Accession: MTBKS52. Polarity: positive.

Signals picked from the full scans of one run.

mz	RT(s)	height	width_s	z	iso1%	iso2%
745.757	1006	1.4e1	4	-	-	-
621.604	1007	1.0e2	15	-	-	-
510.502	1007	7.2e1	7	-	-	-
628.571	1007	7.1e1	4	-	-	-
508.489	1007	6.5e1	5	-	-	-
612.532	1007	5.2e1	5	-	-	-
758.667	1007	1.8e1	4	-	-	-
635.615	1008	8.5e1	5	-	-	-
663.633	1008	6.8e1	4	-	-	-
733.688	1008	3.1e1	6	-	-	-
678.667	1008	8.7e1	7	-	-	-
595.578	1008	8.4e1	4	-	-	-
656.600	1008	7.2e1	8	-	-	-
496.486	1008	5.1e1	4	-	-	-
149.936	1008	2.2e1	6	-	-	-
662.651	1009	1.1e2	18	-	-	-
676.666	1009	1.1e2	6	-	-	-
658.622	1009	8.7e1	5	-	-	-
144.985	1009	8.0e1	3	-	-	-
546.492	1009	6.5e1	3	-	-	-
136.025	1009	2.8e1	6	-	-	-
686.648	1009	9.3e1	6	-	-	-
581.565	1009	9.2e1	5	-	-	-
642.585	1009	8.4e1	4	-	-	-
603.558	1009	7.6e1	6	-	-	-
406.337	1009	7.2e1	8	-	-	-
506.469	1009	4.4e1	7	-	-	-
527.501	1009	3.1e1	5	-	-	-
443.324	1010	3.7e1	11	-	-	-
505.436	1010	3.5e1	3	-	-	-
568.566	1010	1.1e2	3	-	-	-
524.508	1010	9.7e1	4	-	-	-
659.599	1010	6.3e1	3	-	-	-
629.557	1010	5.8e1	5	-	-	-
664.656	1011	1.1e2	8	-	-	-
644.594	1011	9.3e1	9	-	-	-
619.590	1011	8.8e1	5	-	-	-
574.529	1011	8.5e1	7	-	-	-
690.669	1011	8.2e1	8	-	-	-
668.626	1011	6.4e1	4	-	-	-
544.479	1011	4.5e1	3	-	-	-
744.742	1011	4.4e1	4	-	-	-
111.018	1011	2.5e1	8	-	-	-
327.243	1011	1.7e1	3	-	-	-
481.472	1011	1.6e1	4	-	-	-
562.531	1011	9.2e1	4	-	-	-
572.504	1011	5.4e1	6	-	-	-
554.559	1012	9.6e1	12	-	-	-
643.561	1012	5.4e1	6	-	-	-
712.645	1012	5.3e1	4	-	-	-
638.643	1012	1.1e2	7	-	-	-
635.625	1012	9.6e1	3	-	-	-
617.562	1012	7.4e1	4	-	-	-
526.534	1012	7.1e1	7	-	-	-
520.482	1012	5.5e1	3	-	-	-
525.497	1012	4.3e1	4	-	-	-
129.987	1012	2.9e1	8	-	-	-
593.574	1013	9.8e1	3	-	-	-
642.595	1013	7.0e1	4	-	-	-
508.481	1013	6.2e1	4	-	-	-
655.594	1013	6.1e1	8	-	-	-
512.503	1013	6.0e1	7	-	-	-
673.613	1013	5.8e1	8	-	-	-
146.981	1013	3.4e1	8	-	-	-
407.320	1013	2.4e1	5	-	-	-
674.648	1013	8.2e1	4	-	-	-
558.503	1013	5.5e1	8	-	-	-
147.933	1013	2.5e1	7	-	-	-
762.753	1013	2.4e1	6	-	-	-
115.088	1014	8.8e1	21	-	-	-
567.542	1014	8.1e1	5	-	-	-
661.631	1014	7.9e1	5	-	-	-
668.611	1014	7.5e1	7	-	-	-
535.483	1014	6.0e1	3	-	-	-
722.710	1014	5.1e1	4	-	-	-
730.678	1014	5.0e1	5	-	-	-
732.706	1014	4.8e1	4	-	-	-
624.616	1014	1.1e2	7	-	-	-
616.567	1014	1.1e2	14	-	-	-
576.540	1014	1.0e2	3	-	-	-
588.540	1014	9.3e1	5	-	-	-
524.520	1014	8.4e1	6	-	-	-
643.578	1014	7.4e1	11	-	-	-
575.518	1014	7.4e1	7	-	-	-
670.620	1014	6.4e1	4	-	-	-
698.648	1014	5.9e1	7	-	-	-
541.421	1014	2.3e1	4	-	-	-
658.613	1015	1.0e2	6	-	-	-
563.519	1015	7.1e1	6	-	-	-
601.520	1015	6.9e1	6	-	-	-
684.621	1015	6.6e1	5	-	-	-
498.483	1015	5.7e1	4	-	-	-
720.714	1015	5.1e1	4	-	-	-
559.474	1015	4.9e1	8	-	-	-
149.023	1015	2.5e1	4	-	-	-
550.522	1015	1.0e2	7	-	-	-
658.628	1015	8.7e1	7	-	-	-
605.555	1015	7.9e1	3	-	-	-
663.658	1015	6.9e1	5	-	-	-
700.662	1015	6.7e1	5	-	-	-
533.471	1015	5.4e1	6	-	-	-
603.553	1016	9.6e1	13	-	-	-
690.683	1016	8.1e1	6	-	-	-
522.493	1016	7.3e1	10	-	-	-
703.657	1016	6.7e1	5	-	-	-
560.497	1016	6.3e1	5	-	-	-
483.442	1016	2.7e1	4	-	-	-
635.612	1016	8.1e1	5	-	-	-
706.700	1016	7.8e1	8	-	-	-
496.472	1016	5.3e1	6	-	-	-
588.532	1017	9.3e1	4	-	-	-
540.549	1017	7.7e1	4	-	-	-
362.932	1017	5.2e1	5	-	-	-
737.698	1017	2.4e1	3	-	-	-
615.543	1017	5.9e1	3	-	-	-
129.985	1017	2.9e1	8	-	-	-
313.242	1017	2.4e1	4	-	-	-
725.697	1018	2.1e1	4	-	-	-
340.023	1019	6.1e1	3	-	-	-
284.187	1019	7.9e1	5	-	-	-
268.265	1019	7.1e1	5	-	-	-
521.468	1019	2.9e1	4	-	-	-
339.868	1020	1.1e2	2	-	-	-
392.314	1020	6.4e1	3	-	-	-
408.313	1020	5.2e1	4	-	-	-
198.187	1020	4.6e1	4	-	-	-
612.536	1020	4.4e1	4	-	-	-
254.247	1020	7.9e1	4	-	-	-
374.296	1021	7.4e1	3	-	-	-
541.414	1021	2.0e1	4	-	-	-
575.385	1021	1.7e1	3	-	-	-
621.602	1022	9.0e1	2	-	-	-
144.987	1022	7.4e1	8	-	-	-
619.560	1022	6.6e1	3	-	-	-
691.682	1022	3.6e1	3	-	-	-
666.646	1023	1.1e2	5	-	-	-
961.592	1023	1.0e2	5	-	-	-
569.576	1023	5.9e1	4	-	-	-
450.387	1023	1.8e1	5	-	-	-
362.924	1023	6.6e1	4	-	-	-
708.746	1023	4.6e1	4	-	-	-
760.744	1023	4.3e1	3	-	-	-
635.612	1024	1.1e2	3	-	-	-
672.619	1024	9.4e1	5	-	-	-
663.641	1024	8.3e1	5	-	-	-
393.301	1024	6.0e1	4	-	-	-
506.461	1024	6.0e1	5	-	-	-
355.280	1024	3.7e1	3	-	-	-
514.524	1024	3.5e1	5	-	-	-
605.571	1024	1.1e2	5	-	-	-
704.696	1024	9.5e1	4	-	-	-
732.717	1024	5.2e1	5	-	-	-
545.482	1024	4.5e1	6	-	-	-
146.984	1024	4.0e1	6	-	-	-
727.672	1024	3.6e1	4	-	-	-
326.883	1024	1.8e1	4	-	-	-
524.508	1025	1.1e2	7	-	-	-
659.613	1025	9.0e1	6	-	-	-
706.708	1025	8.7e1	8	-	-	-
702.664	1025	8.5e1	5	-	-	-
655.589	1025	8.4e1	5	-	-	-
411.349	1025	4.4e1	4	-	-	-
893.473	1025	4.3e1	3	-	-	-
729.674	1025	3.3e1	6	-	-	-
136.026	1025	2.8e1	12	-	-	-
513.503	1025	2.7e1	6	-	-	-
780.706	1025	1.6e1	4	-	-	-
561.502	1025	7.9e1	5	-	-	-
496.481	1025	6.8e1	8	-	-	-
701.646	1025	5.6e1	5	-	-	-
647.609	1026	1.1e2	8	-	-	-
629.569	1026	8.3e1	11	-	-	-
265.961	1026	8.0e1	7	-	-	-
532.473	1026	6.7e1	5	-	-	-
560.509	1026	9.8e1	7	-	-	-
510.493	1026	9.6e1	9	-	-	-
654.614	1026	9.1e1	3	-	-	-
628.577	1026	8.6e1	9	-	-	-
575.486	1026	7.4e1	4	-	-	-
572.509	1026	6.3e1	7	-	-	-
468.451	1026	4.1e1	5	-	-	-
733.726	1026	2.9e1	6	-	-	-
1077.258	1026	2.2e1	3	-	-	-
577.545	1027	1.1e2	5	-	-	-
553.542	1027	9.9e1	9	-	-	-
508.477	1027	7.4e1	6	-	-	-
708.717	1027	6.9e1	5	-	-	-
519.449	1027	5.0e1	2	-	-	-
556.450	1027	2.5e1	3	-	-	-
623.617	1027	1.1e2	8	-	-	-
565.545	1027	1.0e2	8	-	-	-
115.087	1027	9.1e1	48	-	-	-
597.591	1027	7.7e1	3	-	-	-
498.900	1027	6.2e1	8	-	-	-
494.466	1027	6.0e1	5	-	-	-
703.682	1027	5.0e1	4	-	-	-
149.932	1027	3.4e1	12	-	-	-
759.697	1027	2.8e1	6	-	-	-
581.578	1028	1.1e2	8	-	-	-
679.667	1028	7.8e1	3	-	-	-
